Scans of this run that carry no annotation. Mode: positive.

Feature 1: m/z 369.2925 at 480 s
364.2509,240
346.2322,523
345.2000,240
342.8376,315
341.8102,235
327.2248,240
318.2133,219
317.2055,422
311.1943,256
310.3137,256
305.1676,256
300.1983,310
300.0818,219
299.1926,999
298.8420,208
289.0733,251
287.9071,283
281.1816,769
256.3061,235
252.8797,214
245.1542,219
237.1040,230
220.9421,224
218.0438,224
208.9742,256
203.0386,240
183.7945,256
152.0128,465

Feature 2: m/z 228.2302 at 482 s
228.2322,999
226.1159,58
221.1488,78
210.0050,52
209.1867,88
203.1403,127
201.8263,54
199.1127,52
192.1791,55
191.1098,54
187.9617,72
186.9577,102
180.9426,65
163.9406,61
158.9638,172
146.9347,50
145.9265,106
142.9693,61
141.0246,49
139.9914,62
134.9421,63
131.0024,62
130.1558,57
128.9520,138
112.9510,47
100.0745,66
90.9720,55
55.0177,58

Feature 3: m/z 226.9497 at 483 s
225.1404,481
211.0676,360
207.0649,300
206.0010,383
204.1144,413
188.1527,308
186.9577,353
170.9439,458
168.0395,300
163.9508,338
160.9895,315
159.9709,300
158.9656,346
157.1017,346
156.9756,293
146.9309,360
145.9280,999
143.9967,368
142.9788,308
139.9890,330
125.1329,285
119.9821,293
111.1156,346
109.0740,368
101.9487,323
95.0893,398
57.0436,353
47.0519,360

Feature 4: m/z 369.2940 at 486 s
369.2990,999
347.2384,8
346.2375,14
345.2388,24
338.1772,8
328.2326,40
327.2286,107
326.9521,8
324.8252,8
321.1163,8
303.2584,11
302.1746,8
299.2002,8
293.1309,9
291.0629,8
290.0146,9
287.2590,8
279.2805,8
262.2955,12
244.1270,11
227.9936,9
218.0966,8
217.9909,8
174.0258,8
155.1574,8
145.0977,9
134.1713,11
119.0924,8

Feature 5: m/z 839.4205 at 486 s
839.4304,999
821.4161,78
790.8021,46
702.8679,51
636.5372,42
634.8798,46
566.8878,68
465.1737,44
464.1973,106
446.1863,59
433.2480,49
431.1751,46
428.9258,52
399.2336,69
398.2261,149
383.2444,46
380.2309,64
376.3176,42
318.1125,72
290.1246,41
287.1748,49
274.1624,44
230.1141,71
226.9482,70
219.0972,46
191.0998,49
163.0823,46
153.1313,50

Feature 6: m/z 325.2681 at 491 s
325.2724,999
323.2483,55
323.1277,71
317.2082,54
315.1992,79
309.2947,55
308.9273,51
299.1918,69
289.2394,53
286.3130,127
285.2795,100
280.7196,53
279.2676,83
279.1612,55
262.1992,62
255.2083,66
249.2504,50
249.2127,54
227.7536,50
225.1225,98
197.1860,53
195.1706,53
189.1292,54
183.1138,62
181.0744,59
149.1338,49
125.9897,55
104.1004,59

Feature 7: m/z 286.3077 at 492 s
286.3119,999
284.2952,163
271.1188,19
269.3098,20
261.2412,39
252.1643,23
245.2346,19
244.2345,19
243.2300,98
243.0144,23
233.0300,19
232.1377,20
227.8188,28
227.1135,21
225.2264,36
220.9336,22
216.9455,21
202.9899,23
197.1210,21
149.1260,19
146.1517,22
135.1201,20
131.1476,25
127.1535,20
125.1017,22
102.0914,21
97.9910,18
97.1026,25

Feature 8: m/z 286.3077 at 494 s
286.3105,999
284.3313,31
284.2965,170
284.1198,27
273.0818,29
268.9113,25
268.2954,28
267.1974,23
263.0657,21
258.0639,31
255.1437,25
253.1512,28
243.2304,49
243.1199,30
242.1588,23
220.9380,29
216.9220,23
216.0904,22
214.2046,21
214.0211,24
200.1361,20
190.1232,23
187.8906,20
187.0350,23
183.8506,25
141.8600,31
121.0438,28
116.1095,24

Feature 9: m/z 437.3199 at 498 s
437.3234,999
435.2914,280
434.2893,474
432.3074,38
420.2642,46
411.1426,38
406.2502,40
395.2307,39
392.8604,44
391.0833,44
379.9044,40
378.3100,58
371.1622,44
368.1042,40
338.9897,37
337.3172,41
335.2515,38
327.2263,46
322.8943,51
321.2299,38
312.1001,39
303.0396,37
281.2058,41
195.0616,42
182.1171,49
159.0535,37
146.1012,52
137.0612,40

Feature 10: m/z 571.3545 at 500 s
571.3602,999
569.4000,24
569.2265,361
568.3273,29
558.7368,23
554.6047,27
541.8372,24
523.1420,27
509.3911,39
458.3722,28
435.8777,27
418.7511,24
401.2289,23
385.2325,42
370.1109,23
362.2165,23
344.8882,24
291.1942,26
270.9022,23
263.1333,26
261.1291,26
247.1454,24
247.0984,26
233.9785,25
226.9508,39
200.0824,27
177.1105,31
133.9849,23

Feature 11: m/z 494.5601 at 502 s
494.5670,999
492.4238,37
492.2869,37
491.2586,37
470.1798,37
464.1319,33
455.2057,36
412.8203,33
399.2898,41
390.9901,53
385.2189,51
361.4195,37
357.1466,40
356.9082,58
355.1261,39
351.8509,33
341.6892,46
338.1704,33
304.1819,33
290.9343,36
288.9243,134
270.3311,43
266.1228,35
226.9485,63
175.1568,35
158.9586,33
140.0413,40
116.9930,38

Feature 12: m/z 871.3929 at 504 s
871.4047,999
820.8729,75
514.1605,84
513.2854,86
502.1241,89
496.1509,77
490.3361,87
464.1845,84
430.2071,204
399.2289,147
398.2303,464
386.2363,94
380.1375,82
352.0742,75
350.0857,144
342.2038,77
334.0832,89
318.1144,122
299.2000,93
286.1424,149
282.1447,84
277.1758,91
243.9372,81
226.9509,86
221.0899,82
204.0464,82
174.0851,75
158.9633,93

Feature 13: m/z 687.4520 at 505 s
684.4073,68
650.4249,162
619.0892,65
618.8218,92
600.3909,67
584.3726,65
575.3009,82
569.7057,67
544.3061,79
537.2899,72
415.2329,65
373.2082,72
370.8973,63
358.3381,129
357.2299,72
356.2690,68
356.2341,277
355.2288,999
335.1498,74
321.1447,63
276.1529,63
274.1062,75
269.0032,77
243.9341,80
240.0487,67
235.1039,75
226.9527,85
211.8870,65

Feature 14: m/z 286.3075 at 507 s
286.3094,999
284.2942,775
284.2042,24
284.1555,22
281.9540,28
268.3018,21
267.1425,20
256.7775,19
252.1109,19
248.0354,23
244.2350,26
243.2289,23
243.0923,21
241.1414,21
222.9016,21
220.9333,32
220.0583,27
214.0011,23
202.0584,20
192.0217,18
186.0894,26
183.1904,23
182.8888,26
111.8666,30
103.0772,20
100.9885,27
99.8577,22
93.9574,34

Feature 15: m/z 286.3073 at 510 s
286.3115,999
284.3479,37
284.2951,451
284.0665,28
275.2935,44
268.3009,57
264.1809,42
255.8598,45
246.0053,36
245.0510,40
244.2386,31
243.2692,31
243.2306,36
243.0426,28
242.2521,31
235.1648,39
233.1548,36
229.0734,40
222.9580,28
221.9369,36
216.9194,34
209.1868,29
206.2040,42
159.0712,45
91.0955,40
83.9165,35

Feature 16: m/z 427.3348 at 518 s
427.3406,999
425.2789,76
425.2175,32
424.7856,41
424.6667,39
411.3051,38
411.2526,32
402.2419,32
390.1443,37
381.7151,34
374.7136,31
373.2203,32
369.6570,52
368.6590,36
357.1529,36
314.2175,32
297.9999,34
288.9618,31
288.9262,139
269.2812,34
263.1183,40
243.0897,34
237.1532,34
226.9522,190
221.2293,36
207.2116,41
185.1353,33
111.0390,32

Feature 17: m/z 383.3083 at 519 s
381.2999,284
380.2891,376
365.2124,376
363.3777,430
362.9719,338
332.2247,453
331.2218,561
330.1078,538
328.1695,346
316.1110,323
313.2901,307
313.2014,999
312.3151,323
301.2101,338
299.1929,399
295.1945,553
294.6833,407
283.0782,307
272.0837,353
254.1503,369
246.1960,307
244.0181,330
201.9992,284
201.8408,346
183.0990,292
130.1674,415
115.0592,315
100.0747,323

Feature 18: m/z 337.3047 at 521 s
337.3071,999
335.1701,78
331.2169,303
318.2728,54
314.2097,131
313.2054,282
304.7432,60
303.7379,91
303.2387,202
296.1951,86
295.1917,288
294.8709,62
294.7337,64
294.2297,243
285.2194,188
277.1292,61
276.2233,108
275.2586,61
257.2458,129
226.0443,63
185.1918,114
178.1241,64
139.1545,55
134.0951,57
111.1185,77
111.0199,54
97.1027,53
59.9939,56

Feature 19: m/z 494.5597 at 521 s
494.5652,999
492.4049,61
492.3251,46
492.2150,51
492.1797,47
477.3651,56
452.3571,56
431.1600,51
428.3196,48
428.2290,46
394.2424,48
389.0043,47
377.1400,54
365.3337,53
359.2275,57
326.1426,46
314.0829,51
295.2025,62
273.0988,46
270.3169,51
226.0640,62
220.8295,48
195.1729,55
169.0490,56
159.0812,53
135.0856,63
131.0885,47
107.9670,105

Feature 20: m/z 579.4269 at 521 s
579.4333,870
577.3393,94
576.3407,178
573.4702,82
517.0298,69
509.3027,97
477.2260,72
358.1759,72
343.2278,69
343.0361,100
335.0877,69
334.0924,161
305.2646,67
303.2249,78
302.2573,69
302.2132,219
301.2117,999
280.2156,79
269.1370,75
266.0524,123
248.0604,69
247.0584,79
208.2036,76
195.0895,70
151.1477,70
149.1262,70
113.0569,85
109.1053,72

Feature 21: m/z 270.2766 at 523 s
270.2805,999
257.2407,59
241.8470,62
237.1870,64
193.1158,46
188.1178,46
187.1963,67
176.0455,59
123.0803,55
99.0818,57
94.0715,59

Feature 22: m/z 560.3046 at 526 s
560.3094,255
558.3532,89
492.1138,78
488.6894,80
462.2279,139
460.2186,135
429.2060,96
427.2662,103
427.2209,90
405.0843,85
319.2324,78
308.2052,76
307.2055,152
306.2036,446
305.0910,76
303.2176,163
302.2124,191
301.2121,999
282.1915,76
278.2238,103
271.2996,96
269.1176,80
189.0522,87
188.0466,78
188.0247,98
170.0632,89
156.0511,89
152.0299,74

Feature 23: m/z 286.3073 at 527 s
286.3104,999
284.3012,161
284.0801,28
283.2421,30
270.2155,31
268.2725,38
268.0900,30
267.2629,34
265.9664,28
263.2502,35
258.0548,37
254.1533,32
248.7663,39
247.2149,34
238.9030,32
226.1431,36
221.9844,28
207.1454,28
190.1840,41
154.8179,30
150.9936,31
147.9982,28
144.1092,28
125.0641,34
121.0396,29
108.8726,31
83.0328,33
72.8969,27

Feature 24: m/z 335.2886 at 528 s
333.3411,439
333.2733,334
332.2177,194
331.2183,517
317.2199,198
315.2177,191
314.2107,369
313.2057,999
303.7444,214
303.2352,599
299.1865,206
296.1987,233
295.2374,431
295.1943,463
294.7349,187
294.3490,214
294.2317,949
285.7335,548
285.2240,575
276.2269,377
275.2678,396
269.1082,226
267.1627,361
257.2500,303
233.8001,187
196.1115,191
182.1740,194
128.9557,214

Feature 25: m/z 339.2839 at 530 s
339.2888,999
337.3068,145
337.2650,68
337.1371,95
332.2212,96
331.2138,256
314.2083,96
313.2066,203
304.7578,77
303.7323,111
303.2324,122
301.2130,123
295.7265,69
295.1920,125
294.7336,111
294.2291,249
285.7267,113
285.2236,64
277.7198,63
257.2464,184
239.2370,125
228.1501,73
189.1291,69
165.0939,78
111.1187,67
111.0495,71
109.1035,69
97.1048,72

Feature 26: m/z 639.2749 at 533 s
639.2827,999
581.2789,86
567.2496,147
566.2441,348
565.3538,76
565.2433,474
555.5306,76
537.2583,113
534.2136,78
522.2611,121
521.2440,102
508.3066,94
503.2465,110
481.2584,78
480.2495,163
466.2328,186
465.2316,273
414.3051,68
366.9146,87
347.8637,71
302.2231,76
284.1139,81
282.8908,74
279.9129,84
275.0397,89
271.1392,86
271.0900,66
152.0717,89

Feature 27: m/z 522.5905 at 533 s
522.5979,999
520.5796,135
520.2984,115
519.3342,106
504.3300,88
503.3249,96
493.7976,100
484.3439,88
439.2754,125
401.2005,82
394.7094,84
384.2932,84
363.2147,82
335.1756,100
319.9441,98
314.0586,80
301.2102,88
288.9075,78
270.3173,90
256.0863,98
232.0261,90
231.1417,94
223.1366,88
214.8144,111
208.0603,82
196.0556,102
136.0846,80
105.0731,92

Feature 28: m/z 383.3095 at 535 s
383.3109,999
381.2161,68
367.3748,67
360.2506,71
349.2299,70
348.2859,73
339.2274,70
338.3455,68
332.2117,68
331.2121,276
327.2283,71
318.3255,65
314.2059,103
313.2104,215
297.1817,74
296.1910,83
295.1919,381
245.1504,65
211.8459,65
210.9952,68
187.0595,83
167.0681,76
165.1623,68
162.9294,100
144.0945,71
113.0589,70
104.9056,71
102.0954,74

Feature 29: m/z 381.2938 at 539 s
381.2963,999
346.0573,61
341.6804,62
338.3409,60
337.7408,53
331.2209,89
314.2118,69
313.2029,143
305.2466,75
297.2605,62
296.8935,53
296.1993,60
295.1906,87
284.1029,53
279.7022,55
253.0276,74
226.9525,55
224.0972,56
214.2511,52
185.0127,73
158.9579,57
156.1427,53
147.9495,60
142.0924,60
142.0236,53
127.1041,56
123.0798,60
109.1030,63

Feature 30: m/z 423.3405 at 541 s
423.3438,999
421.3629,47
421.2182,37
381.9431,29
381.1656,28
380.2996,28
364.3181,28
359.2057,45
357.1477,32
341.1913,30
332.2153,30
314.3328,28
308.8070,33
306.9144,28
295.1943,61
290.9330,32
288.9214,127
277.8183,29
269.1266,33
248.0004,31
231.2106,35
197.1600,36
197.0982,28
165.1316,29
125.0928,28
119.0899,36
117.0463,35
81.0408,43

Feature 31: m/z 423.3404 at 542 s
423.3451,999
421.3311,34
420.3417,33
399.2174,38
386.2783,48
378.2343,44
370.1818,47
344.1870,33
336.1766,39
331.2042,60
324.7028,38
322.2437,36
315.2124,34
313.2044,41
301.2062,34
295.1957,34
288.9216,66
264.8541,32
243.2101,43
242.9309,42
225.1295,36
220.9536,37
218.9188,35
216.9135,31
207.1023,36
203.1829,39
190.0988,34
88.0723,33

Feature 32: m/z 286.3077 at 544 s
286.3116,999
284.2959,723
284.2145,29
279.9062,27
272.2807,32
269.1895,29
269.1503,29
268.3347,31
268.3086,39
268.1880,28
262.1537,30
261.0078,31
258.2466,27
257.2436,26
240.0180,38
221.1462,31
220.9322,24
213.1520,29
165.1679,37
161.9761,30
158.9685,36
156.1456,27
135.0534,30
130.1220,29
122.0556,32
109.1034,34
106.0648,24
59.9863,25

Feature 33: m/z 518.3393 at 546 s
515.3560,221
501.3457,305
460.3181,187
455.2297,156
451.2216,210
439.3079,149
437.2955,156
415.6786,149
405.8371,172
383.0528,164
368.1767,160
355.1125,160
346.1688,156
279.0839,160
277.0825,335
276.0852,999
250.0731,160
238.1098,149
235.1311,160
228.0654,172
221.0619,175
208.0580,244
190.0481,183
168.0627,156
166.0567,198
163.0568,145
158.9606,191
137.0611,202

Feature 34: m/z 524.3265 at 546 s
522.5966,999
522.3604,52
522.2817,48
517.9258,49
503.3284,50
484.7241,70
482.2166,55
480.2346,52
475.4057,62
451.5092,64
424.3457,49
407.3179,57
360.8965,63
356.2273,50
323.1982,59
305.1983,52
270.3265,52
237.1158,45
226.9541,59
209.9617,47
204.2282,47
184.0964,70
179.0549,53
168.0653,62
167.0863,52
151.0742,47
144.1903,48
99.0836,69

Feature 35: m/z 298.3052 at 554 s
298.3068,269
283.1143,56
280.2418,56
275.2585,41
269.1692,62
263.0432,60
258.2781,73
257.2659,223
256.2629,999
251.8862,58
239.2380,55
233.8996,62
208.2349,63
184.8856,62
178.9855,55
157.0119,60
149.0919,62
119.1507,48

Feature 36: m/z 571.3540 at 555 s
571.3568,999
569.4495,58
569.3434,96
569.3032,58
569.2286,51
568.3600,51
550.2541,51
540.8458,55
528.3803,66
526.3306,51
526.2643,51
476.4030,52
402.2357,70
401.9364,53
393.0684,70
386.2289,64
380.2525,53
374.1801,53
365.1538,51
362.9172,54
343.1861,51
333.1586,70
277.1382,50
264.0636,53
185.1289,61
177.0627,52
145.0683,64
133.0871,86

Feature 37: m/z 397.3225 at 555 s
397.3250,999
395.2436,151
394.2921,103
363.1106,91
361.1753,109
357.1811,95
356.6810,78
356.1700,118
352.3455,93
350.3721,78
350.1933,80
329.2325,101
328.2510,107
327.2224,159
309.2019,80
299.1503,95
289.1599,107
243.1256,101
230.0799,111
220.0014,111
219.1462,87
197.0256,103
177.1103,93
177.0071,109
167.0884,91
144.0227,87
128.9482,83
98.9763,87

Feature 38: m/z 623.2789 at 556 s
623.2846,999
620.4205,81
605.6530,66
605.2727,78
591.2180,67
575.2758,74
574.4694,71
574.2494,97
573.2492,122
564.2773,103
563.2578,119
546.2596,285
545.2510,462
535.2682,196
514.2554,66
513.2482,89
503.2470,89
486.2148,99
485.2296,97
459.2175,89
458.2661,78
450.2536,67
430.9202,75
362.9292,119
261.1389,64
240.1623,81
221.1101,66
144.1352,78

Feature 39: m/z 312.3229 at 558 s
312.3238,999
310.3102,69
310.2078,50
310.1576,65
310.1237,108
310.0851,53
303.1746,87
295.2945,60
291.0351,53
285.1339,64
273.9246,66
272.8913,60
271.2635,183
270.1857,69
263.8799,69
263.1046,54
257.2718,53
256.2667,183
250.9428,111
250.8987,54
240.2673,53
232.9025,85
228.0142,57
219.8986,50
219.8632,54
137.1313,79
132.9061,49
107.9711,79

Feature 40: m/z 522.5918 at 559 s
522.5966,999
520.6023,125
520.4199,87
506.5572,77
489.4237,89
484.7021,73
480.2564,87
465.5550,125
461.1896,75
378.1685,85
359.0991,79
336.0901,101
324.1507,73
311.1656,97
304.1110,97
276.0831,75
272.1982,111
271.2894,87
270.3116,101
270.2807,85
253.0691,91
221.1666,97
214.0767,77
184.8912,121
168.0653,95
154.0461,91
111.1142,83
95.0873,127

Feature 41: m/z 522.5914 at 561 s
522.5966,999
520.8201,43
520.5797,83
520.2344,40
519.3431,45
508.2479,45
506.1547,38
489.3230,40
486.3296,42
479.2906,47
476.7959,51
458.2799,56
456.8537,40
447.3286,41
430.3611,53
388.8492,65
363.1879,37
309.1296,35
301.0684,37
284.2613,35
270.3126,42
268.2889,36
248.8919,39
228.0987,35
214.0711,42
186.0650,39
184.8899,51
154.9467,36

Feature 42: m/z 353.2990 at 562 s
353.3019,999
351.2871,90
340.1712,108
332.3052,113
331.3032,172
331.2196,92
330.1664,123
329.7904,92
325.1626,84
319.1828,86
313.2878,80
290.2148,108
289.2493,94
288.9126,119
287.1512,106
283.1822,151
257.2213,82
256.1500,98
197.0545,92
155.1402,92
154.9915,129
143.0339,78
140.1495,123
138.0231,94
135.0580,90
129.0708,151
118.0868,98
111.1166,172

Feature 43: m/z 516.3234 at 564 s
516.3287,999
514.3849,39
514.3286,40
513.3135,59
500.3181,50
498.3101,62
449.3311,39
415.2824,45
415.1770,45
404.1963,40
385.2189,39
360.8523,40
358.1542,39
326.2584,38
303.2658,44
275.0748,46
274.0702,158
234.1502,39
231.1995,64
220.0543,58
219.0519,123
188.0315,39
184.8925,38
165.0914,48
157.1023,41
147.0317,41
138.0559,46
116.1271,43

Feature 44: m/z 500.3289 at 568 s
500.3340,999
497.8217,36
497.5729,21
497.3359,16
442.0438,20
430.3683,16
408.8933,17
388.8405,20
388.2464,18
382.1998,17
373.8689,20
366.8448,16
358.2053,17
355.2321,20
342.1772,17
340.2802,18
321.3044,20
320.8978,16
320.8712,29
294.9380,17
228.9567,16
227.9539,21
226.9508,169
213.0817,19
167.0170,17
158.9643,24
95.8748,16
66.0495,17

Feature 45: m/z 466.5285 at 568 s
466.5327,999
463.7783,49
463.3070,39
459.1184,42
399.8171,41
384.9984,44
369.2233,56
353.2656,37
270.0775,37
266.9013,40
242.2802,55
234.1522,61
214.2582,60
180.0654,40
143.0715,41

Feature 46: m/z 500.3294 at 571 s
500.3360,999
498.3409,70
497.3240,89
481.1953,76
467.3524,74
465.7232,77
463.2098,101
431.3610,81
429.7216,74
388.8533,131
386.2580,82
362.9229,223
361.9413,77
344.1837,87
340.7513,92
320.8586,124
318.0352,70
309.1752,77
301.2136,79
282.2049,76
276.8612,70
227.0528,92
226.9520,809
214.2255,79
177.1270,82
177.1084,70
162.9400,70
101.1287,96

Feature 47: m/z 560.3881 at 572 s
560.3931,999
558.3248,68
557.3739,64
557.3143,52
535.4925,65
517.3154,65
512.2266,65
493.3641,70
458.1650,56
454.4367,55
449.1406,64
413.2726,64
391.2020,56
371.2156,71
359.1449,59
317.2159,67
296.8292,67
274.7789,53
257.7801,71
250.1621,56
235.1223,55
222.0053,82
209.1094,56
189.0988,70
159.1140,76
148.0807,73

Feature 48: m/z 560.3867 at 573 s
560.3901,999
558.5644,42
557.3892,39
544.2968,32
524.3578,37
513.4387,34
512.3254,38
499.2206,31
488.3022,33
488.2670,31
480.7368,41
460.2930,41
424.8933,40
422.8887,32
385.2610,50
371.2538,34
370.2460,31
322.8695,37
301.2182,34
249.1839,41
235.1375,41
235.0947,35
226.9575,41
220.9401,31
185.8940,45
182.0984,31
165.0783,32
123.9427,30

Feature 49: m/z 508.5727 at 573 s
508.5800,999
506.5219,78
506.4771,89
506.2467,91
485.8645,97
481.5094,86
446.2643,91
415.7684,86
395.8050,110
371.1694,124
342.1890,154
338.1624,91
321.8583,93
318.7844,80
318.2516,91
308.0734,99
306.8943,91
294.2220,97
287.1442,78
281.1226,103
270.1338,76
256.2994,80
247.0210,97
222.1149,86
211.0973,105
166.0924,112
151.0793,82
90.9797,152

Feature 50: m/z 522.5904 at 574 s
522.5964,999
520.8739,40
520.5817,67
520.3591,73
515.3021,30
505.4155,31
489.3092,48
456.8380,48
408.6644,34
407.3057,34
388.8575,36
379.4350,32
374.0155,29
341.1659,31
334.7414,28
327.1962,28
320.8585,34
304.7256,30
294.9458,28
270.3170,43
241.0917,28
211.0647,28
196.1025,32
182.0794,32
173.1523,29
169.1920,35
149.1285,29
110.9066,28

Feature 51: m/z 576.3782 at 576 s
576.3828,999
574.3938,60
573.8956,29
573.4451,58
573.4017,76
573.3159,33
565.9346,45
541.3469,44
540.3405,29
529.8326,30
513.2891,35
442.8690,44
440.2508,29
419.6807,30
412.2124,38
373.1537,29
306.8869,44
303.0429,33
295.8008,31
288.9203,30
285.2314,35
282.3046,28
263.1268,28
247.8878,32
233.0725,29
226.9558,49
161.0652,31
146.0170,31

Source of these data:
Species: Cyanobacteria
Mass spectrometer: maXis
Study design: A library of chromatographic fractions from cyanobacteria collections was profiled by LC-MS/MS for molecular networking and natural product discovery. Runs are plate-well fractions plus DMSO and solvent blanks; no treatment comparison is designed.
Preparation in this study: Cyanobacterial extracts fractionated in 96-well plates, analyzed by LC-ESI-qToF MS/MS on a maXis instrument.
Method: LC-ESI-qToF MS/MS, maXis
Title: Cyanobacteria
Accession: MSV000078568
